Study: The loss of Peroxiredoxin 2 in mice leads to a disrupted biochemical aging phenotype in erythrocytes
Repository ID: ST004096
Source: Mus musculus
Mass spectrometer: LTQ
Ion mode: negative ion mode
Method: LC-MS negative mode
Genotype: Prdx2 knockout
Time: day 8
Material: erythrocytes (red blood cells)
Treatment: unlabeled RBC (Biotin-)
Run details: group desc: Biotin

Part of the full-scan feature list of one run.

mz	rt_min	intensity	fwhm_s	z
274.8	2.86	4.0e4	2	1
198.1	2.90	2.7e6	2	1
396.7	2.90	1.7e5	2	1
398.8	2.90	1.2e5	2	1
243.8	2.90	1.0e5	2	1
259.7	2.90	5.5e4	2	1
122.5	3.12	2.1e4	3	-
242.0	3.14	4.6e5	2	1
244.0	3.14	4.3e5	2	1
486.7	3.14	4.4e4	2	1
484.6	3.14	2.5e4	2	-
488.7	3.14	2.3e4	2	1
143.2	3.65	4.0e4	3	-
106.5	3.66	2.8e4	3	-
281.2	3.81	4.0e4	2	1
150.1	3.94	1.8e4	7	-
158.2	4.05	4.2e6	2	1
204.0	4.05	8.3e4	2	1
314.7	4.05	2.6e4	2	-
156.4	4.06	4.6e4	3	-
143.2	4.09	1.1e5	2	1
664.3	4.09	3.1e4	2	1
604.1	4.11	3.0e4	4	-
253.1	4.27	1.8e4	2	-
106.4	4.37	3.4e4	10	-
512.2	4.37	1.4e5	2	1
229.1	4.38	2.9e4	3	-
347.9	4.46	4.2e4	2	1
145.0	4.55	5.6e4	130	-
211.1	4.55	2.5e4	3	-
157.2	4.61	9.3e4	3	-
293.1	4.65	1.9e5	2	1
243.2	4.69	3.1e5	2	1
375.0	4.72	1.9e4	2	1
305.1	4.73	4.4e4	2	1
424.8	4.80	8.1e4	2	1
362.9	4.80	3.9e4	2	-
311.1	4.82	2.6e4	2	1
313.2	4.85	2.8e4	2	1
190.3	4.93	7.0e6	2	1
189.5	4.93	1.7e6	2	-
236.1	4.93	1.0e5	2	1
381.2	4.93	4.4e4	2	1
188.5	4.93	1.9e5	2	-
235.3	4.93	3.4e4	3	-
257.2	4.93	2.3e4	2	1
122.4	4.95	2.1e4	2	-
171.2	4.95	6.3e4	2	-
297.2	4.96	1.3e5	2	1
106.4	4.99	3.8e4	15	-
645.0	5.01	4.9e4	2	1
339.2	5.01	1.9e4	2	1
474.7	5.02	8.9e4	2	1
412.9	5.02	3.6e4	2	1
257.2	5.05	2.1e4	2	-
211.2	5.06	3.1e4	2	-
279.2	5.07	7.2e4	2	1
271.3	5.07	5.0e4	2	1
447.1	5.07	2.2e4	2	1
340.6	5.08	4.8e4	2	-
377.8	5.08	3.2e4	2	-
316.3	5.08	2.2e4	1	-
339.2	5.09	6.2e4	2	-
377.8	5.10	3.4e4	2	-
330.7	5.10	2.2e4	2	-
277.1	5.12	6.6e5	1	1
341.1	5.12	2.3e4	2	-
338.0	5.12	1.8e4	3	-
338.7	5.12	3.1e5	1	1
194.1	5.12	4.6e4	2	1
185.2	5.12	3.2e4	13	-
149.2	5.13	4.9e4	3	-
249.2	5.14	3.4e5	2	1
310.9	5.14	2.8e5	2	1
310.2	5.14	4.6e4	3	-
742.2	5.15	5.7e4	2	1
263.2	5.15	2.1e4	2	-
362.9	5.16	3.3e4	3	-
301.1	5.16	2.2e4	3	-
124.1	5.17	5.5e4	22	-
378.4	5.17	3.3e4	2	-
106.1	5.17	2.4e4	6	-
317.2	5.17	4.0e5	1	-
367.3	5.17	5.8e4	3	1
378.6	5.17	3.8e4	3	-
290.2	5.18	2.0e4	2	-
402.2	5.20	2.9e4	3	-
355.3	5.20	2.3e4	2	-
463.5	5.20	2.5e4	3	-
381.3	5.21	2.5e5	3	1
222.4	5.21	2.7e4	2	-
398.2	5.21	2.0e4	3	-
199.2	5.22	4.0e5	2	1
330.5	5.22	2.9e4	4	-
367.3	5.22	2.1e4	2	-
632.1	5.23	4.7e4	2	1
646.1	5.24	2.1e5	2	1
854.4	5.24	3.2e4	8	-
322.5	5.24	2.0e4	2	-
387.2	5.24	2.2e4	2	-
456.6	5.25	4.8e5	2	1
412.8	5.25	1.4e5	3	1
395.3	5.25	4.0e4	3	1
453.2	5.25	2.8e4	2	-
444.3	5.25	2.5e4	2	-
443.4	5.25	2.0e4	2	-
480.2	5.25	1.9e4	2	1
397.3	5.26	3.2e4	3	-
478.1	5.26	3.0e4	3	-
357.1	5.26	2.9e4	2	-
417.1	5.26	2.6e4	2	-
455.3	5.26	2.5e4	3	-
297.2	5.27	1.0e5	3	-
296.3	5.27	6.5e4	2	-
250.4	5.27	3.3e4	2	-
265.2	5.27	2.9e4	2	-
358.1	5.27	2.2e4	2	-
371.3	5.27	1.8e4	6	-
225.2	5.27	5.2e4	2	1
295.3	5.27	1.8e4	3	-
439.3	5.27	1.8e4	4	-
238.4	5.28	2.5e4	2	-
213.2	5.29	2.7e7	2	1
426.9	5.29	9.4e5	1	1
258.9	5.29	4.4e5	2	1
425.6	5.29	6.4e4	3	-
764.6	5.29	4.0e4	2	-
328.4	5.29	3.9e4	2	-
561.4	5.29	3.1e4	2	-
860.3	5.29	2.0e4	3	-
411.4	5.29	1.9e4	3	-
442.4	5.29	1.8e4	2	-
855.4	5.29	2.8e4	2	1
337.5	5.29	2.0e4	3	-
338.8	5.30	1.9e5	2	1
277.2	5.30	1.7e5	3	1
299.3	5.30	1.4e5	2	1
310.4	5.30	5.9e4	1	-
316.9	5.30	2.0e4	8	-
359.3	5.31	6.0e4	2	1
399.2	5.31	5.1e4	2	1
460.4	5.31	2.7e4	2	-
444.6	5.31	2.3e4	3	-
267.3	5.31	1.9e4	4	-
409.3	5.31	5.2e4	3	1
373.0	5.31	4.7e4	4	1
383.1	5.31	3.8e4	2	-
359.4	5.31	3.5e4	4	-
428.7	5.31	3.3e4	3	1
275.2	5.31	2.0e4	3	-
311.2	5.32	2.1e5	2	1
385.2	5.32	1.8e5	2	1
372.6	5.32	7.6e4	2	1
175.1	5.32	2.2e4	5	-
456.5	5.32	2.0e4	1	-
388.6	5.32	2.0e4	3	1
324.3	5.33	4.8e4	1	-
330.7	5.33	3.0e4	4	-
239.3	5.33	2.8e4	3	-
266.3	5.33	1.8e4	2	-
421.3	5.34	7.7e4	2	1
506.6	5.34	4.3e4	2	-
321.3	5.34	3.4e4	2	1
254.4	5.34	1.4e7	1	1
253.5	5.34	4.0e6	1	-
252.5	5.34	9.2e5	1	-
509.3	5.34	4.3e5	1	1
508.4	5.34	3.8e5	1	-
300.2	5.34	2.1e5	1	-
251.5	5.34	2.1e5	1	-
507.5	5.34	1.6e5	2	-
299.4	5.34	1.4e5	1	-
250.5	5.34	3.7e4	1	-
298.4	5.34	2.7e4	2	-
505.9	5.34	2.6e4	3	-
468.1	5.34	2.3e4	1	-
150.2	5.34	1.9e4	7	-
352.8	5.35	1.9e5	2	1
291.3	5.35	1.7e5	2	1
482.0	5.35	6.1e4	2	-
483.2	5.35	3.2e4	2	-
481.3	5.35	2.3e4	2	-
249.3	5.35	2.2e4	3	-
351.5	5.35	1.9e4	2	-
227.3	5.36	1.7e6	2	1
272.9	5.36	3.8e4	2	-
653.4	5.36	2.3e4	2	-
338.4	5.36	1.9e4	3	-
277.3	5.36	2.9e5	2	1
301.3	5.37	2.5e5	2	1
323.2	5.37	1.9e4	2	-
325.2	5.38	2.9e5	1	1
386.7	5.38	6.9e4	1	1
568.2	5.38	8.4e4	1	1
106.3	5.38	4.1e4	5	-
293.2	5.38	3.7e4	3	-
873.6	5.38	2.0e4	2	-
544.2	5.39	2.1e5	1	1
619.4	5.39	5.3e4	2	1
555.3	5.39	2.2e4	2	1
